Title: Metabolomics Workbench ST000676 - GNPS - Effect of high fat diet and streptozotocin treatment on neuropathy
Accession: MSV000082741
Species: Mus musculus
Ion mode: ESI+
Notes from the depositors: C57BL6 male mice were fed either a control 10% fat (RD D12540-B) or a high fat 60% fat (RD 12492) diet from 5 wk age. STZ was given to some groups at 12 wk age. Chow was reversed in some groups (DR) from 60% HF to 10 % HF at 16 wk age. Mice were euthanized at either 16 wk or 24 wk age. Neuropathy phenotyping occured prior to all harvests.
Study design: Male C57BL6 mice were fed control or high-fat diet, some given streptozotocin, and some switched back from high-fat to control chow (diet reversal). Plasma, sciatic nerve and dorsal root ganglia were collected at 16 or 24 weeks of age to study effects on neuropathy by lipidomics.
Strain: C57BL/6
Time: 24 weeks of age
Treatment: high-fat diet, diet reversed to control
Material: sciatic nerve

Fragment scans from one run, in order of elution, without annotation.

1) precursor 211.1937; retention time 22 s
#Product m/z	Intensity
88.1112	1.00
149.0565	0.06
151.1077	0.03
153.0620	0.03
165.0875	0.03
169.0932	0.03
193.1210	0.05

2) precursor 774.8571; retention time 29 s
#Product m/z	Intensity
176.8720	0.33
339.2884	1.00
425.1353	0.89
425.1594	0.23
427.1246	0.23
453.1689	0.47
497.1990	0.25
589.5771	0.36
714.7887	0.79
715.0359	0.39

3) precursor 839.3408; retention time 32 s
#Product m/z	Intensity
425.1361	0.53
453.1672	1.00
839.3401	0.15

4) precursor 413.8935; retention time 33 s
#Product m/z	Intensity
69.0405	0.25
88.1131	1.00
89.0578	0.21
102.1297	0.38
105.0667	0.38
133.0661	0.09
134.0807	0.26
294.9023	0.13
301.1483	0.26
354.9580	0.28

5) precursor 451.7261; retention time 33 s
#Product m/z	Intensity
175.0281	0.06
331.1492	1.00
369.1777	0.35
435.1608	0.56
435.1721	0.43

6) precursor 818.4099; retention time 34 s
#Product m/z	Intensity
119.0853	0.10
281.1374	0.07
387.1804	0.30
404.2059	0.20
415.2113	1.00
432.2378	0.56
818.4101	0.32

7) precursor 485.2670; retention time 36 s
#Product m/z	Intensity
71.0617	0.37
89.0632	0.02
133.0828	0.02
185.0137	0.02
245.0450	0.01
283.1760	0.02
284.1742	0.02
415.2189	0.03
425.1277	0.10
485.2651	1.00

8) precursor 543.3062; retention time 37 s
#Product m/z	Intensity
87.0578	0.08
129.1012	1.00
129.1370	0.09
327.1959	0.03
328.2023	0.06
437.1956	0.28
453.1496	0.06
508.3955	0.06
526.4011	0.11
543.3051	0.87

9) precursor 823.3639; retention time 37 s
#Product m/z	Intensity
409.1610	0.25
437.1929	1.00
823.3680	0.38

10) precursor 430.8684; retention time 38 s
#Product m/z	Intensity
119.0876	0.07
129.0573	0.05
133.0643	1.00
135.0776	0.03
151.0790	0.05
279.1234	0.19
297.1348	0.85
413.2074	0.06
414.2018	0.07
415.2128	0.11

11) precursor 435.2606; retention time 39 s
#Product m/z	Intensity
119.0852	0.25
120.0888	0.22
121.0917	0.07
135.0791	0.10
136.0826	0.09
183.0425	0.05
229.0017	0.11
284.1461	0.05
417.2164	0.06
418.2211	1.00

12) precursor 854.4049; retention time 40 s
#Product m/z	Intensity
437.1928	0.49
438.1956	0.96
439.1987	0.98
440.2019	0.49
854.4095	1.00

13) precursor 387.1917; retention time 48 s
#Product m/z	Intensity
105.0715	0.03
175.0136	0.29
227.0464	0.03
231.0779	0.06
275.0675	0.09
313.1192	0.07
314.1241	0.16
331.1301	0.86
370.1859	0.30
387.1937	1.00

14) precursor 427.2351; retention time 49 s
#Product m/z	Intensity
59.0626	0.20
131.0857	0.01
283.1608	0.01
283.1869	0.01
313.1195	0.01
410.3184	0.01
427.2349	1.00

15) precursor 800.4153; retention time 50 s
#Product m/z	Intensity
119.0863	0.09
281.1379	0.06
313.1232	0.08
369.1823	0.54
386.2083	0.37
415.2116	1.00
432.2383	0.28
800.4111	0.40

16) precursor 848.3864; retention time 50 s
#Product m/z	Intensity
119.0858	0.12
120.0886	0.05
281.1385	0.05
282.1408	0.05
415.2108	0.68
416.2149	1.00
417.2173	0.66
432.2373	0.19
433.2400	0.28
434.2440	0.19

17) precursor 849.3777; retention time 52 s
#Product m/z	Intensity
415.2111	0.16
416.2133	0.37
417.2135	0.43
418.2183	0.15
433.2409	0.11
434.2433	0.12
435.1674	1.00
435.2408	0.08
437.1927	0.60
849.3787	0.79

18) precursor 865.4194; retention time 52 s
#Product m/z	Intensity
437.1941	0.28
451.1514	0.07
451.2089	1.00
453.1657	0.16

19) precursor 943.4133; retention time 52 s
#Product m/z	Intensity
437.1944	0.28
473.1448	0.50
529.2072	1.00
883.3437	0.04
943.4097	0.86

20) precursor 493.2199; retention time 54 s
#Product m/z	Intensity
97.0775	0.04
175.0134	0.05
331.1309	0.19
377.0939	0.12
387.1893	0.09
395.1039	0.28
433.1548	0.18
437.1499	0.04
451.1664	0.71
493.2148	1.00

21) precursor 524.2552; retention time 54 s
#Product m/z	Intensity
331.1282	0.10
377.0903	0.05
387.1910	0.07
395.1000	0.15
433.1548	0.06
451.1630	1.00
507.2256	0.08
524.2595	0.32

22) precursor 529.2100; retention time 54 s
#Product m/z	Intensity
409.1730	0.14
473.1454	1.00
529.2086	0.46

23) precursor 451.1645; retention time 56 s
#Product m/z	Intensity
119.0844	0.04
175.0136	0.05
313.1171	0.04
331.1314	0.21
377.0891	0.05
387.1962	0.08
395.1051	0.23
433.1565	0.09
434.1819	0.23
451.1600	1.00

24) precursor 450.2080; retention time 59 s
#Product m/z	Intensity
119.0846	0.33
135.0777	0.03
299.1067	0.03
349.0972	0.06
405.1621	0.05
433.1755	1.00
450.2136	0.42

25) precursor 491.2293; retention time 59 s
#Product m/z	Intensity
59.0626	0.15
85.0305	0.01
133.0586	0.01
387.1948	0.01
409.1819	0.01
429.1801	0.01
432.2121	0.02
491.2328	1.00

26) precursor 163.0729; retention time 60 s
#Product m/z	Intensity
51.0283	0.06
77.0390	0.55
91.0578	0.03
102.9680	0.04
103.0942	0.06
105.0336	0.91
107.0818	0.03
117.0577	0.03
134.0907	0.03
163.0753	1.00

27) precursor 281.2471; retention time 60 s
#Product m/z	Intensity
133.0632	0.27
135.0801	0.14
149.0230	0.58
150.0264	0.83
151.0278	1.00
205.0894	0.05
206.0886	0.07
207.0907	0.20
263.2342	0.10
281.2505	0.44

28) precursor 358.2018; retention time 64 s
#Product m/z	Intensity
59.0643	0.04
91.0534	0.05
149.0225	0.14
205.0850	0.10
229.0406	0.04
256.9623	0.18
313.1416	0.31
341.0917	0.57
341.2683	0.04
358.2007	1.00

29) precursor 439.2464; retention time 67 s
#Product m/z	Intensity
59.0629	0.08
111.0474	0.07
119.0860	1.00
133.0673	0.14
135.0774	0.08
214.9519	0.11
261.1133	0.52
305.1334	0.15
321.2466	0.09
338.2052	0.07

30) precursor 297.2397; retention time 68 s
#Product m/z	Intensity
95.0858	0.05
133.0665	0.06
149.0221	1.00
150.0272	0.78
205.0886	0.13
206.0893	0.23
256.9687	0.06
261.2227	0.04
279.2335	0.45
280.1616	0.50

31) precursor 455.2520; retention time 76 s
#Product m/z	Intensity
59.0621	0.21
119.0848	0.17
133.0652	0.02
283.1780	0.02
321.1841	0.01
395.2064	0.02
396.2864	0.02
397.2078	0.01
438.3550	0.04
455.2463	1.00

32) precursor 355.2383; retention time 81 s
#Product m/z	Intensity
59.0616	0.53
71.0505	0.06
149.0230	0.09
175.0182	0.06
221.1131	0.11
231.0770	0.06
279.1576	0.12
299.1385	0.22
337.2630	0.13
355.2347	1.00

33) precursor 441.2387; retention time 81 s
#Product m/z	Intensity
59.0621	0.24
89.0593	0.03
119.0815	0.11
133.0887	0.05
177.1080	0.04
340.2064	0.16
348.7197	0.16
380.9508	0.11
424.3057	0.03
441.2328	1.00

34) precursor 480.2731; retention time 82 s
#Product m/z	Intensity
135.1093	0.04
280.2596	0.03
308.2868	0.05
337.2735	0.07
339.2518	1.00
420.2091	0.04
463.2500	0.03
480.2772	0.71

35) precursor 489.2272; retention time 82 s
#Product m/z	Intensity
59.0621	0.20
119.0830	0.04
120.0874	0.03
133.0630	0.02
249.1118	0.06
250.1176	0.04
415.2095	0.04
416.2074	0.08
472.2817	0.09
489.2247	1.00

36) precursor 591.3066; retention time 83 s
#Product m/z	Intensity
59.0613	0.04
209.1162	0.02
248.2093	0.02
291.2332	0.02
292.2324	0.03
448.2647	0.04
573.3965	0.02
574.2127	0.01
574.3945	0.21
591.3051	1.00

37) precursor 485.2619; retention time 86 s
#Product m/z	Intensity
59.0619	0.08
71.0624	0.10
119.0802	0.22
189.1642	0.16
383.1769	0.09
384.2399	0.13
392.7475	0.16
425.1508	1.00
476.8450	0.10
485.2618	0.96

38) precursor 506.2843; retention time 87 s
#Product m/z	Intensity
105.0689	0.17
119.0481	0.04
249.1130	0.14
293.1042	0.04
365.2669	0.80
369.1671	0.10
383.1473	0.06
448.3387	0.04
489.2254	1.00
506.2778	0.73

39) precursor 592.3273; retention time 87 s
#Product m/z	Intensity
119.0839	0.12
133.0639	0.04
279.1177	0.07
413.1947	0.07
532.3120	0.02
533.2526	0.02
547.2706	0.26
575.3946	0.05
575.4373	0.02
592.3293	1.00

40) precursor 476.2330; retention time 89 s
#Product m/z	Intensity
59.0653	0.04
223.0478	0.04
313.2718	0.10
357.2112	0.04
375.1136	0.08
429.8160	0.03
431.1746	1.00
433.2310	0.10
459.2725	0.07
476.2330	0.76

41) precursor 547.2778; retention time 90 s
#Product m/z	Intensity
59.0631	0.07
119.0850	0.04
184.0747	0.06
185.0767	0.01
383.1511	0.02
403.2309	0.02
404.2460	0.02
427.1207	0.01
530.3741	0.12
547.2752	1.00

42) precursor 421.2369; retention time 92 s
#Product m/z	Intensity
256.9618	0.02
271.1622	0.01
287.1516	0.01
326.0469	0.02
338.9619	0.02
361.1768	0.40
368.3437	0.01
386.3497	0.03
404.2345	0.02
421.2358	1.00

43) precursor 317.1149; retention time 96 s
#Product m/z	Intensity
59.0624	0.02
98.9791	0.02
214.9555	0.02
256.9645	0.20
282.2113	0.02
282.2548	0.03
300.2297	0.03
300.2477	0.02
300.2949	0.03
317.1144	1.00

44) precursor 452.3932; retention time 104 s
#Product m/z	Intensity
133.0856	0.34
177.1112	0.20
228.9994	0.15
239.1498	1.00
317.1883	0.12
379.0980	0.13
407.3514	0.20
435.1733	0.62
435.3682	0.28
435.3945	0.14

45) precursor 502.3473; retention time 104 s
#Product m/z	Intensity
88.1120	0.05
120.9653	0.12
164.0061	0.18
339.2892	0.54
361.2662	0.08
441.2372	0.04
443.2693	0.12
459.2458	1.00
485.2874	0.03

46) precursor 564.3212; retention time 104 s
#Product m/z	Intensity
88.1115	0.24
119.0865	0.04
279.1234	0.03
340.2877	0.02
413.1934	0.07
435.1583	0.03
477.2177	0.07
504.2784	0.02
547.2710	0.14
564.3204	1.00

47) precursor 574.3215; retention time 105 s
#Product m/z	Intensity
119.0855	0.20
149.0225	0.22
205.0854	0.21
279.1582	0.55
289.1493	0.07
421.2021	0.16
423.2163	0.20
539.2748	0.08
557.2889	1.00
574.3219	0.56

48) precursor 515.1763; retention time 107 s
#Product m/z	Intensity
59.0641	0.01
101.1096	0.02
104.1072	0.02
250.9886	0.02
394.1966	0.01
409.1756	0.02
458.1487	0.03
459.1616	0.11
473.1497	0.03
515.1738	1.00

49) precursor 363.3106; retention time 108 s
#Product m/z	Intensity
89.0590	0.16
133.0856	0.10
195.1237	1.00
251.0418	0.27
281.1782	0.21
296.2574	0.07
328.2463	0.08
328.2684	0.15
345.3049	0.16
346.2658	0.08

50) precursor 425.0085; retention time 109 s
#Product m/z	Intensity
89.0610	0.16
133.0855	0.21
134.0880	0.05
151.0918	0.05
177.1072	0.07
239.1481	1.00
240.1523	0.45
407.3352	0.22
408.2566	0.05
408.3394	0.45

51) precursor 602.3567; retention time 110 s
#Product m/z	Intensity
324.2171	0.32
421.2075	0.32
423.2091	0.16
466.1963	0.34
485.2585	0.91
540.2397	0.49
542.3431	0.14
544.3185	0.35
544.3423	0.87
557.2925	1.00

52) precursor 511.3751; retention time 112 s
#Product m/z	Intensity
124.9991	0.03
184.0725	1.00
185.0759	0.27
368.2872	0.03
370.2930	0.07
493.3478	0.11

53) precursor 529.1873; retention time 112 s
#Product m/z	Intensity
59.0618	0.03
470.2909	0.06
473.1261	0.66
488.1932	0.03
488.2136	0.03
529.1879	1.00

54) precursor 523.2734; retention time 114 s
#Product m/z	Intensity
59.0620	0.11
104.1070	0.21
105.1106	0.06
124.9988	0.05
184.0723	1.00
185.0749	0.28
340.2953	0.05
504.3352	0.04
505.3470	0.62
521.6904	0.06

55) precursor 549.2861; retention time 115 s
#Product m/z	Intensity
59.0623	0.14
119.0845	0.03
120.0880	0.01
435.1682	0.02
490.2411	0.02
493.2256	0.01
531.2743	0.01
532.2745	0.15
547.5426	0.01
549.2862	1.00

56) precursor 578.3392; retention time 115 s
#Product m/z	Intensity
88.1129	0.19
282.2773	0.07
300.2906	0.06
435.1667	0.06
457.2010	0.69
491.2294	0.02
518.2539	0.68
533.2790	0.03
578.3348	1.00

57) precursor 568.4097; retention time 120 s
#Product m/z	Intensity
184.0729	0.10
492.3444	0.06
510.3560	1.00
568.4099	0.17

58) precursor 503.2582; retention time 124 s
#Product m/z	Intensity
171.1128	0.06
175.0132	0.05
227.0458	0.05
283.1070	0.09
313.1169	0.36
369.1807	0.04
444.2807	0.04
447.1894	0.60
460.2373	0.04
503.2547	1.00

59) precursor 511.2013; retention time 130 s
#Product m/z	Intensity
104.1076	0.18
105.1110	0.04
124.9995	0.04
184.0732	0.80
185.0752	0.20
328.2912	0.03
455.1347	0.36
492.3447	0.03
493.3474	0.41
511.1983	1.00

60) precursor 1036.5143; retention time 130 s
#Product m/z	Intensity
397.1998	0.06
506.3613	0.09
531.2742	1.00
548.3009	0.50
1036.5111	0.45

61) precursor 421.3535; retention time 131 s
#Product m/z	Intensity
89.0619	0.15
133.0853	0.38
239.1455	1.00
279.2215	0.14
326.0487	0.12
361.2269	0.38
368.3304	0.16
386.3531	0.36
403.3409	0.25
404.3620	0.14

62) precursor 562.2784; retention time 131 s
#Product m/z	Intensity
74.0965	0.04
119.0869	0.03
161.9622	0.03
441.2063	0.83
501.1602	0.03
502.2577	1.00
531.2740	0.11

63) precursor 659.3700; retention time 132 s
#Product m/z	Intensity
87.0556	0.04
128.1180	0.02
129.1021	0.46
129.1409	0.02
171.1465	0.02
318.3068	0.03
553.2669	0.02
599.2523	0.02
642.3993	0.02
659.3713	1.00

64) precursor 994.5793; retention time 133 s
#Product m/z	Intensity
377.0909	0.02
433.1552	0.03
446.3029	0.03
464.3129	0.52
489.2149	0.12
506.2461	0.04
531.2717	0.02
580.3785	0.08
994.5785	1.00

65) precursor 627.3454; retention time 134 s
#Product m/z	Intensity
97.0760	0.42
139.1267	0.05
301.1411	0.03
348.9908	0.02
531.2788	0.05
554.2808	0.02
567.3031	0.03
610.2389	0.09
610.2927	0.02
627.3430	1.00

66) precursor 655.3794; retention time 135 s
#Product m/z	Intensity
125.1062	1.00
301.1401	0.73
301.2112	0.53
371.2081	0.14
377.1948	0.11
377.2686	0.15
431.1373	0.11
553.2527	0.25
554.2585	0.15
637.3069	0.26

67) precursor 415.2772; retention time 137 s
#Product m/z	Intensity
119.0846	0.16
295.1940	1.00
313.2033	0.04
355.2169	0.26
415.2809	0.15

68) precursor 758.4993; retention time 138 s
#Product m/z	Intensity
441.2070	0.44
502.2548	1.00
758.5015	0.80

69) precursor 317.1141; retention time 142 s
#Product m/z	Intensity
59.0631	0.01
88.1175	0.01
98.9751	0.02
196.9143	0.01
214.9514	0.01
256.9627	0.11
257.2655	0.03
282.2541	0.03
299.1871	0.03
317.1153	1.00

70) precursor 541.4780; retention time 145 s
#Product m/z	Intensity
89.0599	0.18
133.0850	0.34
134.0894	0.09
177.1110	0.15
178.1149	0.06
221.1387	0.04
283.1780	0.04
327.2013	1.00
328.2047	0.99
524.4250	0.37

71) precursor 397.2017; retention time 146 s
#Product m/z	Intensity
119.0254	0.03
119.0853	0.35
133.0650	0.05
171.1117	0.03
199.1228	0.02
247.1313	0.03
263.1249	0.28
296.1929	0.06
296.2148	0.06
397.2001	1.00

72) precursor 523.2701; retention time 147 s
#Product m/z	Intensity
59.0627	0.10
184.0688	0.03
184.0840	0.02
223.1488	0.02
235.1534	0.01
331.1580	0.01
403.2079	0.11
463.2245	0.03
505.3392	0.01
523.2733	1.00

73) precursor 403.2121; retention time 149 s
#Product m/z	Intensity
59.0634	0.04
301.1418	0.03
321.2100	0.28
343.2086	0.06
361.2118	0.02
367.3347	0.10
368.2957	0.02
385.2820	0.02
385.2986	0.03
403.2132	1.00

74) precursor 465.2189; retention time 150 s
#Product m/z	Intensity
220.1222	0.38
223.1454	0.20
235.1473	1.00
237.1648	0.28
281.1080	0.11
331.1476	0.60
361.1987	0.08
391.2851	0.10
447.3068	0.21
465.2189	0.24

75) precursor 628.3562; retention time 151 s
#Product m/z	Intensity
415.2503	0.13
465.2325	0.05
487.2787	0.14
544.3364	0.25
546.3549	0.47
574.3564	0.06
592.3604	0.06
610.3806	0.10
611.4631	0.04
628.3638	1.00

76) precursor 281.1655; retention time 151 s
#Product m/z	Intensity
121.0283	0.03
122.0308	0.05
149.0219	0.59
150.0251	0.95
151.0273	1.00
206.0922	0.08
207.0914	0.18
281.1617	0.25

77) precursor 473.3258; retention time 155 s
#Product m/z	Intensity
59.0624	0.07
85.0303	0.02
195.0478	0.01
293.2400	0.01
309.2224	0.01
315.2213	0.01
353.2654	0.01
353.2798	0.01
471.8104	0.01
473.3199	1.00

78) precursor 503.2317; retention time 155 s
#Product m/z	Intensity
147.0177	0.07
241.0665	0.06
321.0236	0.36
377.0911	0.91
383.2254	0.05
433.1451	0.34
443.2274	0.05
447.1815	0.19
468.3830	0.05
503.2357	1.00

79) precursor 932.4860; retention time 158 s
#Product m/z	Intensity
581.2433	0.10
637.3055	1.00
654.3313	0.50
932.4803	0.17

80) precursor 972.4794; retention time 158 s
#Product m/z	Intensity
581.2434	0.12
637.3058	1.00
638.3097	0.08
654.3323	0.35
972.4826	0.33

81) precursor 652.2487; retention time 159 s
#Product m/z	Intensity
184.0697	0.12
185.0765	0.04
579.2294	0.04
635.2894	1.00

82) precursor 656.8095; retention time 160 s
#Product m/z	Intensity
525.1810	0.04
527.1834	0.08
581.2426	0.17
582.2438	0.09
583.2473	0.40
637.3047	0.59
639.3111	1.00
640.3103	0.14
654.3351	0.09
656.8064	0.23

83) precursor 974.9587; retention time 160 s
#Product m/z	Intensity
581.2436	0.11
637.3049	1.00
638.3092	0.12
639.3105	0.05
654.3318	0.25
655.3354	0.03
659.2878	0.67
660.2869	0.05
966.4402	0.04
974.9583	0.96

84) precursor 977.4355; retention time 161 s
#Product m/z	Intensity
659.2863	0.92
660.2926	0.06
977.4377	1.00

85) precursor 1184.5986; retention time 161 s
#Product m/z	Intensity
397.2013	0.05
411.1777	0.03
531.2735	1.00
548.3001	0.14
637.3044	0.08
654.3302	0.04
1184.6002	0.55

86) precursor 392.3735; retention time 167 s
#Product m/z	Intensity
149.0223	1.00
150.0261	0.43
151.0958	0.05
167.0334	0.08
168.0362	0.06
205.0822	0.05
262.1530	0.04
279.1602	0.12
280.1605	0.09
392.3731	0.71

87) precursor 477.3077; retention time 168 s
#Product m/z	Intensity
59.0624	0.13
300.2677	0.03
403.3052	0.04
417.1574	0.02
417.2486	0.06
442.3221	0.10
459.3917	0.03
460.2899	0.04
460.3490	0.03
477.3076	1.00

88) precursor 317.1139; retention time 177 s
#Product m/z	Intensity
59.0602	0.02
98.9783	0.01
149.1297	0.02
256.9600	0.13
256.9893	0.04
257.0572	0.02
258.2580	0.02
282.2522	0.05
300.2549	0.03
317.1121	1.00

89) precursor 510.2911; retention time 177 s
#Product m/z	Intensity
104.1065	0.10
167.9781	0.08
184.0717	0.15
283.1779	0.03
449.2394	0.42
467.2672	0.02
492.3445	0.05
493.4002	0.03
493.4223	0.03
510.2921	1.00

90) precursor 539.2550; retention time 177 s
#Product m/z	Intensity
107.0475	0.04
131.0838	0.02
159.0790	0.18
175.0133	0.05
184.0714	0.06
231.0767	0.06
253.1180	0.03
483.1896	0.12
521.3736	0.03
539.2567	1.00

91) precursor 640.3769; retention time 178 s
#Product m/z	Intensity
101.1040	0.01
102.1274	0.14
499.3757	0.04
539.2602	0.03
578.1787	0.01
597.3383	0.02
597.3538	0.01
597.3790	0.01
622.3804	0.05
640.3859	1.00

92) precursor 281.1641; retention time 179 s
#Product m/z	Intensity
122.0308	0.03
149.0223	0.63
150.0257	0.81
151.0277	1.00
205.0864	0.05
206.0867	0.09
207.0897	0.19
281.1646	0.28

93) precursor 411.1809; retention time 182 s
#Product m/z	Intensity
59.0652	0.19
133.0633	0.71
133.0913	0.10
133.1425	0.08
135.0819	0.13
332.8946	0.12
353.1897	0.08
361.3302	0.13
393.2661	0.09
411.1764	1.00

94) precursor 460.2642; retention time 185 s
#Product m/z	Intensity
119.0857	0.22
135.0791	0.07
281.1363	0.03
302.1389	0.04
415.2116	0.39
425.3212	0.09
443.2128	0.04
443.3500	0.04
443.3703	0.04
460.2687	1.00

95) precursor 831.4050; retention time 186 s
#Product m/z	Intensity
301.1411	0.12
553.2551	1.00
771.4942	0.04
831.4109	0.29

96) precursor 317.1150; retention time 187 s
#Product m/z	Intensity
59.0623	0.01
214.9588	0.01
256.9627	0.13
256.9805	0.02
274.9748	0.01
282.2318	0.01
300.2347	0.03
300.2545	0.02
317.1161	1.00

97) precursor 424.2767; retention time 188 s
#Product m/z	Intensity
237.1492	0.05
239.1470	0.06
308.2894	0.04
323.2253	1.00
341.2395	0.04
364.2605	0.04
383.2491	0.11
383.2855	0.03
407.3428	0.05

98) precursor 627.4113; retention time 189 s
#Product m/z	Intensity
59.0621	0.21
219.1731	1.00
301.1381	0.63
349.0620	0.11
349.2677	0.08
434.3899	0.07
567.2255	0.16
569.2332	0.13
610.3970	0.15
625.3986	0.07

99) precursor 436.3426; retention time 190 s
#Product m/z	Intensity
149.0237	0.27
167.0307	0.06
269.2473	0.04
279.1607	0.07
377.1254	0.09
391.2860	0.32
401.3535	0.04
419.3205	0.11
419.3595	0.05
436.3463	1.00

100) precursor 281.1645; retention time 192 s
#Product m/z	Intensity
121.0267	0.04
122.0333	0.04
149.0222	0.61
150.0254	0.85
151.0274	1.00
205.0849	0.05
206.0865	0.09
207.0912	0.20
281.1633	0.29
